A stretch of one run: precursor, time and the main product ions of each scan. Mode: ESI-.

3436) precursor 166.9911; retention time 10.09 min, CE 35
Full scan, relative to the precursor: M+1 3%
* 68.994|100
* 166.991|4

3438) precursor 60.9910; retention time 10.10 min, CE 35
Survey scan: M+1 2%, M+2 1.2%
* 60.991|100

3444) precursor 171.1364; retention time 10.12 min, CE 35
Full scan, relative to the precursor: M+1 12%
* 57.974|1
* 78.957|96
* 96.967|7
* 127.074|7
* 171.136|100

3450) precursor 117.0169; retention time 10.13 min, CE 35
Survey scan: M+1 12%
* 60.991|2
* 73.027|100
* 74.022|2
* 74.031|6
* 99.006|8
* 99.924|3
* 117.017|25

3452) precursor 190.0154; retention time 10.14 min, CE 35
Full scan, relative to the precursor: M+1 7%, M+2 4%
* 58.994|23
* 68.048|38
* 69.052|1
* 73.027|3
* 75.043|2
* 84.043|4
* 87.006|2
* 102.984|8
* 111.006|5
* 112.038|100
* 113.041|7
* 120.043|12
* 121.027|1
* 146.025|5
* 164.033|4
* 190.014|3

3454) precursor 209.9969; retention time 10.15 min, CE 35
* 56.978|54
* 68.994|86
* 70.917|11
* 76.935|11
* 76.993|11
* 78.957|67
* 80.963|12
* 86.058|18
* 92.007|10
* 104.993|21
* 121.027|21
* 122.070|17
* 166.052|83
* 166.215|11
* 166.972|100
* 166.991|22
* 170.985|17

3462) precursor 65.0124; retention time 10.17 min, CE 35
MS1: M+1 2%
* 63.990|1
* 64.005|1
* 65.012|100

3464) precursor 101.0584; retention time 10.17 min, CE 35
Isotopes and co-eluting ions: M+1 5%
* 56.994|7
* 60.991|2
* 101.058|100

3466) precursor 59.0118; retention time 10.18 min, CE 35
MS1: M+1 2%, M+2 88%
* 57.974|1
* 59.012|100

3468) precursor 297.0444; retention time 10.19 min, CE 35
* 74.988|4
* 89.040|1
* 92.999|3
* 149.007|100
* 150.007|6
* 223.026|6
* 264.982|55
* 265.983|9
* 281.013|27
* 282.014|4
* 282.992|8
* 297.045|95

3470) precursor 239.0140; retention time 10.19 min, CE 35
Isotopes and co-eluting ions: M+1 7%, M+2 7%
* 64.950|6
* 71.989|3
* 74.005|66
* 75.008|1
* 86.022|11
* 91.020|3
* 117.994|3
* 120.010|100
* 121.013|2
* 151.982|11
* 223.026|25
* 224.026|5
* 239.015|3

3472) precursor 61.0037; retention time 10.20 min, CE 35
* 60.991|100

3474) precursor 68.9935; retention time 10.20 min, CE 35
* 68.012|1
* 68.994|100

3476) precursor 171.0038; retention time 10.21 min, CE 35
* 78.957|100
* 96.967|9
* 127.074|5
* 171.004|16

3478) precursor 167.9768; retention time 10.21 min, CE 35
* 68.994|100
* 69.997|3

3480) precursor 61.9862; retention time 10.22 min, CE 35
* 60.991|100
* 61.986|47

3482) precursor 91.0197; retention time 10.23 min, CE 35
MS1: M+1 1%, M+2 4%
* 59.965|5
* 74.989|100
* 75.960|6
* 75.988|4
* 75.992|1
* 91.020|33

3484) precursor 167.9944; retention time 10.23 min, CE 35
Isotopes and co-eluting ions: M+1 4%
* 68.994|100
* 69.997|3
* 80.945|1
* 86.022|1

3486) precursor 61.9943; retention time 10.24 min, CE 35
* 60.991|100
* 61.986|50

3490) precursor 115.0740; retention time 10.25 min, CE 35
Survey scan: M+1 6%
* 59.012|1
* 70.055|3
* 71.012|14
* 71.048|1
* 83.012|24
* 92.913|1
* 102.111|1
* 115.074|100

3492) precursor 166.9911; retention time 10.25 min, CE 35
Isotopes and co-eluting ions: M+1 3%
* 68.994|100
* 166.991|5

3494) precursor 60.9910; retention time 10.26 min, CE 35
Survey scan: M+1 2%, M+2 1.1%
* 60.991|100

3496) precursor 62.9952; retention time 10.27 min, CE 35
* 61.986|100
* 62.995|8

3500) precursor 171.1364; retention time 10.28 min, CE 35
* 78.957|100
* 96.967|9
* 127.074|5
* 171.137|60

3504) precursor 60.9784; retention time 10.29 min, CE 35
* 60.991|100

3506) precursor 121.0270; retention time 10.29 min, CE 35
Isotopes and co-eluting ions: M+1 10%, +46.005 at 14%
* 76.037|1
* 79.937|1
* 79.955|2
* 93.032|100
* 94.036|6
* 121.027|40

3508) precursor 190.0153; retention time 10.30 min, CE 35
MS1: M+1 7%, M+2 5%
* 58.994|24
* 68.048|35
* 73.027|2
* 74.005|1
* 84.043|6
* 86.023|1
* 87.006|2
* 102.984|10
* 111.006|4
* 112.038|100
* 113.041|6
* 120.043|6
* 146.025|4
* 147.007|1
* 164.032|1
* 190.014|1

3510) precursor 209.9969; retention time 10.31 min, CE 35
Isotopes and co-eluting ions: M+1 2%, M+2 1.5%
* 68.994|100
* 78.957|96
* 96.967|13
* 104.993|23
* 121.027|17
* 166.052|63
* 166.992|46
* 170.985|27
* 177.194|12

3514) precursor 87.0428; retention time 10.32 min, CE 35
* 60.002|1
* 81.979|1
* 87.043|100

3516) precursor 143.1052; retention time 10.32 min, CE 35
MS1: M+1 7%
* 78.998|1
* 79.955|1
* 80.915|1
* 83.011|1
* 99.043|2
* 99.923|10
* 102.997|1
* 109.906|1
* 143.105|100

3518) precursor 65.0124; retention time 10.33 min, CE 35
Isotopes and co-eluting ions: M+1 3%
* 63.991|1
* 64.005|2
* 65.012|100

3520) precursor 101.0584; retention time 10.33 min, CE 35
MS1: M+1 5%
* 56.994|7
* 60.991|3
* 101.058|100

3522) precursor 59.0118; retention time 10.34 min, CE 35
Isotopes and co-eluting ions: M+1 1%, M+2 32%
* 57.974|1
* 59.012|100

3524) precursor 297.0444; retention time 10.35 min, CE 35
* 74.988|4
* 92.999|4
* 149.007|100
* 150.007|7
* 223.025|7
* 264.982|61
* 265.982|10
* 281.013|24
* 282.013|4
* 282.992|7
* 297.045|68

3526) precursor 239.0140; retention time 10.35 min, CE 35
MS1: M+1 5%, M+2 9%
* 64.950|6
* 71.989|3
* 74.005|62
* 86.022|11
* 117.994|4
* 120.010|100
* 151.982|13
* 223.026|15
* 224.027|2
* 239.015|2

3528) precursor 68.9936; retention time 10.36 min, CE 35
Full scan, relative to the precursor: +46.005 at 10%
* 68.012|1
* 68.994|100

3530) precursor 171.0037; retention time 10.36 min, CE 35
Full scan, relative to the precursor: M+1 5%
* 78.957|100
* 96.967|7
* 127.074|5
* 171.004|14

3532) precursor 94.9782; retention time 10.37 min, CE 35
* 76.968|50
* 77.967|2
* 94.978|100

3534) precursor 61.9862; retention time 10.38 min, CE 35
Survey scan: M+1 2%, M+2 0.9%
* 60.991|100
* 61.986|50

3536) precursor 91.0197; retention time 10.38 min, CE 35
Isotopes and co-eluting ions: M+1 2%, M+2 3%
* 59.965|4
* 74.989|100
* 75.960|5
* 75.988|4
* 91.020|27

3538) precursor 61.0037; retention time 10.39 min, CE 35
* 60.991|100

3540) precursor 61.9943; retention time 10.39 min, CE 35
* 60.991|100
* 61.986|42

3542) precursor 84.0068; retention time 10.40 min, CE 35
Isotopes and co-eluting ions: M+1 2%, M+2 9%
* 57.033|100
* 79.937|9

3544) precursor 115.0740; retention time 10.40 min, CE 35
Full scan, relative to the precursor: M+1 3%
* 59.012|1
* 70.055|1
* 71.012|13
* 74.005|1
* 83.012|24
* 84.015|1
* 115.074|100

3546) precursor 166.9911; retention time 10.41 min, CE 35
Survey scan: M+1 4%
* 68.994|100
* 166.991|6

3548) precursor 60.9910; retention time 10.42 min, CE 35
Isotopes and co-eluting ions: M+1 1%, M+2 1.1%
* 60.991|100

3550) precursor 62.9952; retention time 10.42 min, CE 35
* 61.986|100
* 62.983|1
* 62.995|7

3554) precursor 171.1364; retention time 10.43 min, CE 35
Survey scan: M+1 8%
* 78.957|100
* 96.967|7
* 127.074|5
* 171.136|72

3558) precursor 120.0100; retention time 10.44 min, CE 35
* 75.034|6
* 76.037|3
* 79.955|8
* 93.032|100
* 120.010|4

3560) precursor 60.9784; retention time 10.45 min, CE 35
* 60.991|100

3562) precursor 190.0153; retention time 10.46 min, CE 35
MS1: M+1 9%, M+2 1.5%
* 58.994|23
* 68.048|29
* 69.052|1
* 73.027|1
* 75.043|1
* 84.043|4
* 85.027|2
* 87.006|4
* 102.983|8
* 111.006|8
* 112.038|100
* 113.041|4
* 120.043|10
* 121.027|1
* 146.026|6
* 147.007|2
* 164.033|5
* 165.017|1
* 190.014|2

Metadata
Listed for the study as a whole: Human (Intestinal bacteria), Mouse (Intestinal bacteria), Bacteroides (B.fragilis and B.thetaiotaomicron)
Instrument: Thermo Q-Exactive HF
Method: HILIC-HRMS
Time: 24 h
Treatment: 13C-labelled inulin tracer
Material: microbial cells
Study: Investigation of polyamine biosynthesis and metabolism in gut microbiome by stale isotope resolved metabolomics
